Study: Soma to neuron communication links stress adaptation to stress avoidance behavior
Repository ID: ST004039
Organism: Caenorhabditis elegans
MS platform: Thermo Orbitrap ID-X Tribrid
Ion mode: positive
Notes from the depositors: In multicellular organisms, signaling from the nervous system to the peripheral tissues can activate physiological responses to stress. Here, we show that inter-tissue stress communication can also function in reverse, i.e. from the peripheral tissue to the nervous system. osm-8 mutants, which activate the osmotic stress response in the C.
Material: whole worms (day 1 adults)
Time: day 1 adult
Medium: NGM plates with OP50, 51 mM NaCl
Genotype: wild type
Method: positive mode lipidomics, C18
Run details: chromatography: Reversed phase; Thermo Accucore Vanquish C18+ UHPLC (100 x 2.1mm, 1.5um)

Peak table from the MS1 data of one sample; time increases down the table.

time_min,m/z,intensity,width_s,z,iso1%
7.80,776.520,4.1e5,11,1,52
7.80,791.540,3.3e5,12,-,-
7.80,380.228,2.7e5,47,-,-
7.80,718.529,2.6e5,18,-,-
7.80,812.582,2.5e5,11,-,-
7.80,809.544,2.4e5,8,-,-
7.80,808.487,2.0e5,8,1,62
7.82,332.207,2.1e5,14,-,-
7.85,812.543,4.3e5,8,1,49
7.85,834.563,3.3e5,8,1,49
7.87,862.606,2.3e6,18,1,53
7.90,696.483,4.4e5,9,1,39
7.92,710.475,2.0e6,9,1,41
7.92,816.045,3.9e5,14,-,-
7.92,1483.003,2.9e5,8,1,106
7.92,891.656,2.8e5,15,1,65
7.92,842.510,2.5e5,21,1,52
7.92,804.645,1.9e5,14,-,-
7.95,804.603,1.6e6,15,1,49
7.95,814.536,9.6e5,9,1,77
7.95,804.631,5.0e5,14,-,-
7.95,707.569,2.9e5,8,1,43
7.95,1217.317,2.7e5,11,2,150
7.97,905.673,2.5e5,15,1,59
8.00,805.596,7.2e5,12,-,-
8.00,421.754,2.1e5,12,-,-
8.03,804.504,1.7e6,14,1,63
8.03,804.489,6.5e5,17,1,60
8.05,766.574,1.3e6,9,-,-
8.05,796.535,3.1e5,12,2,92
8.08,1482.052,4.6e5,9,1,86
8.08,354.373,3.9e5,6,-,-
8.08,813.536,2.2e5,8,-,-
8.08,1180.304,2.1e5,8,-,-
8.10,766.583,1.4e6,8,1,45
8.10,766.501,1.3e6,8,1,37
8.10,766.478,4.2e5,8,1,60
8.13,824.591,1.5e6,9,1,58
8.13,802.596,2.4e5,15,1,45
8.15,736.491,8.7e5,9,1,38
8.15,839.554,7.8e5,9,1,50
8.15,822.528,2.7e5,6,-,-
8.18,786.507,1.3e6,8,1,45
8.18,776.519,1.1e6,8,1,59
8.18,705.554,8.8e5,8,1,52
8.18,686.475,6.9e5,8,1,41
8.18,812.591,5.6e5,6,1,52
8.18,420.259,2.3e5,23,1,30
8.20,836.579,3.2e5,8,1,41
8.20,411.419,2.4e5,8,-,-
8.20,448.290,2.1e5,17,-,-
8.20,390.248,2.0e5,26,-,-
8.23,392.287,5.7e5,41,-,-
8.23,393.409,5.5e5,8,-,-
8.23,346.222,2.9e5,24,-,-
8.23,309.326,2.6e5,9,-,-
8.23,413.266,2.4e5,14,-,-
8.23,288.253,2.3e5,18,-,-
8.25,435.381,1.2e6,8,1,30
8.25,395.388,1.1e6,8,1,35
8.25,796.512,8.6e5,9,1,70
8.25,678.507,7.0e5,8,1,37
8.25,888.559,4.9e5,8,1,70
8.25,436.342,4.0e5,17,1,26
8.25,430.425,3.9e5,8,-,-
8.25,792.505,3.4e5,8,1,50
8.25,335.367,3.4e5,8,1,26
8.25,780.516,3.4e5,9,1,45
8.25,792.515,3.2e5,6,-,-
8.25,439.414,2.5e5,8,-,-
8.25,879.658,2.0e5,8,1,42
8.28,802.535,2.5e6,11,1,49
8.28,814.535,2.1e6,12,1,52
8.28,838.607,1.1e6,12,1,51
8.28,850.606,1.0e6,12,1,47
8.28,823.604,7.2e5,8,1,30
8.28,730.538,4.9e5,8,1,38
8.28,376.233,2.8e5,26,1,22
8.28,781.509,1.9e5,9,-,-
8.30,764.520,1.2e6,11,1,41
8.30,724.491,5.7e5,8,1,46
8.30,800.592,4.7e5,9,1,55
8.30,1484.068,2.8e5,8,-,-
8.30,274.165,2.1e5,76,-,-
8.33,812.520,5.6e5,11,1,62
8.33,718.619,5.2e5,8,1,50
8.33,848.591,4.3e5,8,1,71
8.33,674.475,3.1e5,9,-,-
8.33,797.544,2.8e5,8,1,56
8.33,712.491,2.5e5,12,-,-
8.33,406.243,2.5e5,21,-,-
8.33,350.217,2.3e5,18,-,-
8.35,427.378,2.0e5,9,-,-
8.35,774.504,1.9e5,9,1,47
8.41,818.569,2.4e6,9,1,56
8.41,888.622,2.0e6,17,1,59
8.41,480.477,2.4e5,8,-,-
8.43,830.620,1.4e6,12,1,41
8.43,841.559,3.2e5,12,2,89
8.43,830.650,3.0e5,17,-,-
8.43,868.525,2.6e5,9,1,63
8.43,483.420,2.1e5,9,1,46
8.43,1256.341,1.9e5,11,2,168
8.46,411.419,9.4e5,8,1,31
8.46,686.475,9.0e5,9,1,39
8.46,814.595,5.1e5,9,1,57
8.46,917.673,3.2e5,11,1,47
8.46,447.347,2.2e5,9,-,-
8.48,830.610,1.1e6,14,-,-
8.48,740.522,2.6e5,9,1,41
8.51,830.516,1.1e6,14,1,66
8.51,830.501,4.3e5,14,1,56
8.53,760.549,3.3e5,18,1,39
8.56,723.588,8.3e5,8,1,45
8.56,362.298,3.1e5,8,-,-
8.58,1398.019,9.8e5,8,1,91
8.58,1348.003,5.4e5,8,1,86
8.58,1360.003,5.2e5,8,1,87
8.58,788.521,3.5e5,9,-,-
8.58,742.578,2.0e5,9,-,-
8.58,514.483,2.0e5,8,-,-
8.58,742.494,1.9e5,8,-,-
8.61,800.591,6.5e5,8,1,54
8.61,1484.069,4.8e5,12,1,103
8.61,674.475,4.8e5,11,1,41
8.61,1309.988,4.2e5,8,1,104
8.61,1466.022,2.0e5,11,1,96
8.61,836.579,1.9e5,6,1,65
8.63,914.575,7.6e5,8,1,60
8.63,856.584,3.8e5,11,1,59
8.63,1496.068,2.5e5,8,1,69
8.66,858.482,4.3e5,9,1,67
8.66,776.520,4.2e5,8,1,54
8.66,721.585,3.7e5,8,1,39
8.66,728.522,3.6e5,9,-,-
8.66,812.591,3.2e5,6,1,47
8.68,788.591,2.0e5,8,1,52
8.71,838.606,8.6e5,12,1,54
8.71,827.554,6.9e5,8,-,-
8.71,780.601,3.4e5,18,-,-
8.73,712.491,1.8e6,8,1,41
8.73,864.621,7.7e5,8,1,59
8.76,828.551,1.8e6,9,1,58
8.76,810.553,1.9e5,12,2,125
8.79,817.557,4.9e5,14,-,-
8.81,792.490,6.6e5,11,-,-
8.81,792.477,2.7e5,11,-,-
8.84,893.671,3.5e5,12,1,59
8.84,804.046,3.3e5,11,1,30
8.86,792.602,1.5e6,11,1,54
8.86,793.594,7.2e5,8,-,-
8.86,879.659,3.4e5,12,1,48
8.86,1199.316,1.9e5,9,2,224
8.89,792.615,7.7e5,11,1,40
8.89,816.553,6.8e5,14,-,-
8.89,1481.105,2.7e5,6,1,105
8.89,1492.037,1.9e5,11,-,-
8.91,850.606,1.3e6,26,1,56
8.91,833.577,4.5e5,8,-,-
8.91,762.564,4.0e5,9,1,38
8.91,1484.068,3.6e5,8,1,81
8.94,1498.084,5.5e5,17,1,65
8.94,852.552,3.5e5,8,1,47
8.94,888.622,2.2e5,6,-,-
8.96,752.520,1.4e6,8,1,41
8.96,724.491,9.8e5,8,1,42
8.96,1460.068,7.9e5,6,1,75
8.96,788.591,7.8e5,8,1,49
8.96,728.522,4.8e5,9,1,45
8.96,436.254,2.2e5,29,-,-
8.99,840.551,4.3e5,9,1,46
8.99,436.342,3.1e5,27,1,36
8.99,876.622,3.0e5,9,1,47
8.99,390.249,2.3e5,24,-,-
9.01,318.191,5.0e5,33,-,-
9.01,364.233,2.8e5,26,-,-
9.01,350.217,2.3e5,26,-,-
9.01,721.585,2.2e5,9,1,41
9.01,332.207,2.0e5,27,-,-
9.01,404.264,1.9e5,27,1,29
9.04,827.556,3.1e5,9,-,-
9.04,852.617,2.6e5,47,1,48
9.06,796.576,1.4e6,27,-,-
9.06,856.585,6.3e5,14,1,57
9.06,802.595,2.1e5,9,1,49
9.09,790.535,2.0e6,12,1,43
9.09,662.475,1.3e6,9,1,42
9.09,838.607,5.8e5,12,-,-
9.09,768.507,4.2e5,11,1,38
9.09,768.589,3.6e5,6,-,-
9.11,826.607,1.2e6,11,1,50
9.11,346.222,3.0e5,29,1,20
9.14,750.507,1.8e6,11,1,46
9.14,1486.084,4.2e5,11,1,90
9.14,768.516,1.9e5,15,-,-
9.16,723.588,7.8e5,8,1,52
9.16,1468.038,2.1e5,12,1,89
9.16,302.196,2.1e5,32,-,-
9.19,700.491,2.6e6,11,1,39
9.19,814.606,9.9e5,9,1,59
